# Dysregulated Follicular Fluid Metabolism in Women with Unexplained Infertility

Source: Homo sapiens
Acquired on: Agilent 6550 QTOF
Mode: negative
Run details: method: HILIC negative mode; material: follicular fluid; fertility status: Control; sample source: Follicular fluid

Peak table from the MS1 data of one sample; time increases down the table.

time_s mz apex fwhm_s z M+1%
170 140.868 3.0e2 15 - -
170 370.738 3.0e2 12 - -
170 797.179 2.9e2 12 - -
171 265.842 8.4e2 11 - -
171 292.826 6.4e2 37 - -
171 332.844 6.3e2 38 - -
171 176.910 5.6e2 18 - -
171 168.948 5.6e2 20 - -
171 208.915 5.5e2 6 - -
171 182.955 3.5e2 8 - -
172 140.917 7.3e2 47 - -
172 215.033 5.5e2 31 - -
172 182.952 4.6e2 19 - -
172 775.049 3.3e2 9 - -
173 148.862 1.2e3 85 - -
173 180.973 1.0e3 91 - -
173 194.858 8.9e2 55 - -
173 198.855 8.1e2 56 - -
173 184.948 7.2e2 40 - -
173 248.912 4.2e2 8 - -
173 275.880 4.2e2 23 - -
173 153.914 4.0e2 13 - -
173 242.944 3.7e2 14 - -
173 161.924 3.3e2 16 - -
173 313.878 2.6e2 12 - -
174 166.833 1.1e3 58 - -
174 188.861 8.6e2 78 - -
174 334.843 5.4e2 25 - -
174 146.936 4.3e2 8 - -
174 101.923 3.8e2 19 - -
176 209.833 1.0e3 70 - -
176 315.832 6.4e2 38 - -
176 150.947 6.0e2 42 - -
176 180.862 4.7e2 24 - -
176 775.070 3.4e2 25 - -
177 206.869 9.9e2 72 - -
177 274.883 9.8e2 12 - -
177 210.949 7.0e2 15 - -
177 121.029 3.5e2 10 - -
177 713.027 3.3e2 33 - -
179 180.901 6.6e2 15 - -
179 208.840 5.3e2 8 - -
179 275.088 5.0e2 12 - -
179 276.883 4.4e2 25 - -
179 253.826 4.2e2 13 - -
179 240.875 3.6e2 21 - -
179 123.900 3.2e2 33 - -
180 217.850 1.0e3 29 - -
180 270.800 6.6e2 10 - -
180 308.099 5.1e2 7 - -
180 190.929 4.9e2 39 - -
180 228.959 4.5e2 8 - -
180 220.983 4.1e2 11 - -
180 249.038 2.7e2 15 - -
181 312.879 8.6e2 12 - -
181 188.858 6.3e2 11 - -
181 330.800 4.1e2 13 - -
181 201.880 3.4e2 13 - -
181 203.081 3.3e2 7 - -
181 299.953 3.1e2 11 - -
182 634.128 1.0e3 31 - -
182 314.879 8.1e2 35 - -
182 255.233 6.5e2 27 - -
182 184.948 5.9e2 36 - -
182 247.041 5.9e2 37 - -
182 156.954 5.7e2 24 - -
182 649.079 5.6e2 21 - -
182 236.867 5.4e2 15 - -
182 225.898 4.8e2 11 - -
182 100.905 4.5e2 21 - -
182 175.959 3.5e2 22 - -
183 146.939 5.9e2 36 - -
183 656.107 5.1e2 20 - -
183 286.813 4.9e2 11 - -
183 176.045 4.8e2 12 - -
183 190.972 4.0e2 11 - -
183 215.032 4.0e2 10 - -
183 210.946 4.0e2 12 - -
184 208.867 8.7e2 66 - -
184 312.883 7.7e2 13 - -
184 230.955 6.4e2 88 - -
184 165.841 5.8e2 9 - -
184 295.952 5.6e2 13 - -
184 145.063 5.2e2 9 - -
184 352.787 4.4e2 24 - -
186 196.857 9.0e2 120 - -
186 136.913 8.4e2 24 - -
186 215.981 7.6e2 15 - -
186 263.840 7.4e2 21 - -
186 130.887 6.8e2 59 - -
186 138.867 6.0e2 27 - -
186 234.761 5.8e2 32 - -
186 248.910 5.0e2 18 - -
186 183.882 3.9e2 24 - -
186 192.986 3.5e2 12 - -
186 267.957 2.7e2 16 - -
188 273.967 1.0e3 8 - -
188 439.092 1.0e3 12 - -
188 237.088 1.0e3 21 - -
188 229.918 9.8e2 9 - -
188 154.010 9.6e2 16 - -
188 221.926 7.0e2 12 - -
188 269.926 6.8e2 11 - -
188 222.000 5.4e2 13 - -
188 344.997 4.2e2 16 - -
188 104.955 3.6e2 23 - -
188 317.097 3.5e2 9 - -
188 218.808 3.0e2 14 - -
188 318.877 2.4e2 13 - -
191 265.847 7.4e2 14 - -
191 255.960 6.8e2 8 - -
191 173.829 6.1e2 35 - -
191 231.916 5.4e2 12 - -
191 182.901 4.1e2 22 - -
191 316.875 3.7e2 18 - -
193 176.935 9.8e2 96 - -
193 627.084 9.8e2 84 - -
193 194.946 6.9e2 34 - -
193 310.881 5.0e2 21 - -
193 190.894 4.3e2 33 - -
193 242.943 4.1e2 13 - -
195 634.090 9.0e2 39 - -
195 198.889 8.6e2 10 - -
195 470.047 5.5e2 16 - -
195 183.887 5.4e2 17 - -
195 250.860 5.1e2 45 - -
195 210.952 4.4e2 25 - -
196 312.880 8.2e2 14 - -
196 306.075 6.2e2 23 - -
196 232.916 5.2e2 25 - -
196 635.105 4.2e2 21 - -
198 545.036 8.2e2 14 - -
198 567.020 7.5e2 13 - -
198 589.003 6.8e2 14 - -
198 272.087 6.7e2 14 - -
198 258.818 6.2e2 19 - -
198 256.824 5.4e2 10 - -
198 172.890 5.0e2 16 - -
198 527.002 4.7e2 13 - -
198 524.970 4.2e2 13 - -
200 304.059 1.2e3 16 - -
200 567.153 1.2e3 14 - -
200 522.975 6.4e2 14 - -
200 523.056 6.2e2 13 - -
200 544.954 4.4e2 10 - -
200 137.024 4.0e2 16 - -
200 256.954 3.4e2 25 - -
202 154.974 7.1e2 35 - -
202 480.069 4.9e2 11 - -
202 589.134 4.0e2 13 - -
202 126.880 3.8e2 31 - -
202 196.945 3.0e2 13 - -
203 587.131 1.2e3 15 - -
203 103.039 8.8e2 9 - -
203 239.902 6.2e2 14 - -
203 609.116 4.1e2 5 - -
203 225.897 3.6e2 30 - -
203 163.001 3.4e2 34 - -
203 241.888 3.2e2 11 - -
205 165.040 1.1e3 15 - -
205 230.843 5.3e2 20 - -
205 181.836 4.2e2 18 - -
205 267.847 4.0e2 15 - -
205 118.050 3.6e2 13 - -
206 496.114 1.2e3 15 - -
207 186.868 1.2e3 5 - -
207 377.111 1.1e3 14 - -
207 217.081 1.1e3 16 - -
207 149.044 9.2e2 15 - -
207 158.894 5.9e2 9 - -
207 210.948 4.8e2 13 - -
207 113.023 3.5e2 19 - -
208 239.064 8.2e2 12 - -
208 195.050 7.1e2 14 - -
208 114.989 6.8e2 24 - -
208 102.950 4.2e2 6 - -
208 199.072 2.6e2 11 - -
210 216.927 1.0e3 15 - -
210 180.901 5.1e2 17 - -
210 130.050 3.8e2 18 - -
211 649.078 4.7e2 9 - -
211 190.929 4.4e2 7 - -
211 190.857 3.6e2 10 - -
211 175.959 3.3e2 11 - -
213 176.936 9.2e2 18 - -
213 274.103 8.3e2 9 - -
213 121.029 4.8e2 24 - -
213 176.997 3.5e2 11 - -
213 180.920 3.3e2 11 - -
214 198.856 7.3e2 21 - -
214 541.169 4.2e2 13 - -
214 261.812 4.1e2 8 - -
214 138.913 3.9e2 19 - -
215 208.916 6.0e2 58 - -
215 235.924 5.6e2 8 - -
215 256.823 4.7e2 5 - -
215 279.853 4.2e2 9 - -
215 161.947 4.1e2 50 - -
216 264.989 5.5e2 6 - -
216 151.919 4.8e2 13 - -
